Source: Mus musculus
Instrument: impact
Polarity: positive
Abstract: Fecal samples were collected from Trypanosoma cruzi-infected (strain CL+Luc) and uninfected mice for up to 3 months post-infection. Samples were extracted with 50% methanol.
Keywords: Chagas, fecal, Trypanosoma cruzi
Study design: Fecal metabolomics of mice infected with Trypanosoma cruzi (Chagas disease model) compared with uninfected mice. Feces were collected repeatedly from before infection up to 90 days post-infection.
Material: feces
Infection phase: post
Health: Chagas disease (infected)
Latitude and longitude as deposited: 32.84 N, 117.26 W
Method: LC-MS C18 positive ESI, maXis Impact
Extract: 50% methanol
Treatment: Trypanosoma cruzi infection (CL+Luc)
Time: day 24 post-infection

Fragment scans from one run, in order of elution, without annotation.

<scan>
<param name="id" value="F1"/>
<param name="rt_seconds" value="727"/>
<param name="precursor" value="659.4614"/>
<ions>
<ion Mz="90.982" int="18"/>
<ion Mz="158.971" int="13"/>
<ion Mz="216.926" int="31"/>
<ion Mz="226.957" int="28"/>
<ion Mz="389.261" int="14"/>
<ion Mz="644.934" int="30"/>
<ion Mz="645.189" int="44"/>
<ion Mz="645.436" int="30"/>
<ion Mz="655.942" int="75"/>
<ion Mz="656.188" int="73"/>
<ion Mz="656.442" int="100"/>
<ion Mz="656.696" int="46"/>
<ion Mz="656.944" int="34"/>
<ion Mz="657.427" int="23"/>
</ions>
</scan>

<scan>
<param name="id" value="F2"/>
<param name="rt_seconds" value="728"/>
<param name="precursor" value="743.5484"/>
<ions>
<ion Mz="409.271" int="31"/>
<ion Mz="438.291" int="24"/>
<ion Mz="467.312" int="23"/>
<ion Mz="496.332" int="23"/>
<ion Mz="725.497" int="30"/>
<ion Mz="725.836" int="25"/>
<ion Mz="729.238" int="20"/>
<ion Mz="739.997" int="55"/>
<ion Mz="740.174" int="22"/>
<ion Mz="740.248" int="91"/>
<ion Mz="740.499" int="100"/>
<ion Mz="740.746" int="53"/>
<ion Mz="740.993" int="35"/>
<ion Mz="741.175" int="21"/>
</ions>
</scan>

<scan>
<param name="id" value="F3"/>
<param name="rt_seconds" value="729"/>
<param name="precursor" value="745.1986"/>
<ions>
<ion Mz="409.269" int="55"/>
<ion Mz="438.291" int="67"/>
<ion Mz="467.312" int="69"/>
<ion Mz="496.329" int="79"/>
<ion Mz="525.356" int="42"/>
<ion Mz="679.461" int="66"/>
<ion Mz="725.501" int="72"/>
<ion Mz="725.835" int="100"/>
<ion Mz="728.990" int="47"/>
<ion Mz="729.242" int="49"/>
<ion Mz="729.496" int="63"/>
<ion Mz="737.498" int="52"/>
<ion Mz="743.015" int="41"/>
<ion Mz="743.256" int="51"/>
</ions>
</scan>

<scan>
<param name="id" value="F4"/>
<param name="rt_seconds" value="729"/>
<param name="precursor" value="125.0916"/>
<ions>
<ion Mz="64.933" int="66"/>
<ion Mz="83.065" int="100"/>
<ion Mz="105.050" int="28"/>
<ion Mz="107.065" int="46"/>
<ion Mz="110.087" int="22"/>
<ion Mz="122.088" int="21"/>
<ion Mz="123.101" int="81"/>
<ion Mz="125.094" int="48"/>
</ions>
</scan>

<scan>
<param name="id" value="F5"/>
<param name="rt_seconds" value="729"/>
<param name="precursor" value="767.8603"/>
<ions>
<ion Mz="226.954" int="5"/>
<ion Mz="744.846" int="85"/>
<ion Mz="745.181" int="100"/>
<ion Mz="745.516" int="71"/>
<ion Mz="745.851" int="35"/>
<ion Mz="746.185" int="15"/>
<ion Mz="746.520" int="5"/>
<ion Mz="765.174" int="3"/>
<ion Mz="765.516" int="5"/>
</ions>
</scan>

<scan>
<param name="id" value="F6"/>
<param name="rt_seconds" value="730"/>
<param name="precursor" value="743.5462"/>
<ions>
<ion Mz="409.272" int="19"/>
<ion Mz="438.290" int="25"/>
<ion Mz="447.292" int="19"/>
<ion Mz="467.311" int="25"/>
<ion Mz="525.355" int="18"/>
<ion Mz="725.500" int="23"/>
<ion Mz="725.830" int="20"/>
<ion Mz="728.993" int="24"/>
<ion Mz="739.995" int="50"/>
<ion Mz="740.173" int="19"/>
<ion Mz="740.244" int="94"/>
<ion Mz="740.496" int="100"/>
<ion Mz="740.745" int="53"/>
<ion Mz="740.996" int="31"/>
</ions>
</scan>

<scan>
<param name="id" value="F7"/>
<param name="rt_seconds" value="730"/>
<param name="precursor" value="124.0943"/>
<ions>
<ion Mz="62.934" int="12"/>
<ion Mz="64.934" int="9"/>
<ion Mz="79.059" int="14"/>
<ion Mz="81.074" int="3"/>
<ion Mz="83.066" int="25"/>
<ion Mz="105.048" int="6"/>
<ion Mz="106.069" int="19"/>
<ion Mz="107.077" int="17"/>
<ion Mz="108.068" int="3"/>
<ion Mz="109.078" int="4"/>
<ion Mz="120.084" int="5"/>
<ion Mz="121.093" int="29"/>
<ion Mz="122.100" int="50"/>
<ion Mz="124.091" int="100"/>
</ions>
</scan>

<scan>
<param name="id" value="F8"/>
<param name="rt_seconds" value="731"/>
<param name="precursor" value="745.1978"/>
<ions>
<ion Mz="438.296" int="47"/>
<ion Mz="467.309" int="64"/>
<ion Mz="496.330" int="58"/>
<ion Mz="725.501" int="96"/>
<ion Mz="725.834" int="100"/>
<ion Mz="728.986" int="70"/>
<ion Mz="729.239" int="85"/>
<ion Mz="729.485" int="57"/>
<ion Mz="743.256" int="62"/>
<ion Mz="743.499" int="52"/>
</ions>
</scan>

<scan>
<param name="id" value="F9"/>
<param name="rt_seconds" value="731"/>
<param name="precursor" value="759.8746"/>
<ions>
<ion Mz="158.967" int="25"/>
<ion Mz="216.926" int="47"/>
<ion Mz="226.955" int="100"/>
<ion Mz="352.898" int="30"/>
<ion Mz="409.269" int="21"/>
<ion Mz="420.891" int="23"/>
<ion Mz="729.488" int="22"/>
<ion Mz="739.991" int="41"/>
<ion Mz="740.247" int="74"/>
<ion Mz="740.497" int="95"/>
<ion Mz="740.744" int="42"/>
<ion Mz="745.191" int="23"/>
</ions>
</scan>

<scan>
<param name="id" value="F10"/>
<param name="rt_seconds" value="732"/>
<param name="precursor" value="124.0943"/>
<ions>
<ion Mz="62.934" int="7"/>
<ion Mz="64.932" int="5"/>
<ion Mz="79.061" int="8"/>
<ion Mz="83.066" int="28"/>
<ion Mz="95.054" int="4"/>
<ion Mz="106.071" int="9"/>
<ion Mz="107.068" int="16"/>
<ion Mz="108.070" int="5"/>
<ion Mz="120.086" int="4"/>
<ion Mz="121.092" int="20"/>
<ion Mz="121.970" int="4"/>
<ion Mz="122.101" int="47"/>
<ion Mz="124.091" int="100"/>
</ions>
</scan>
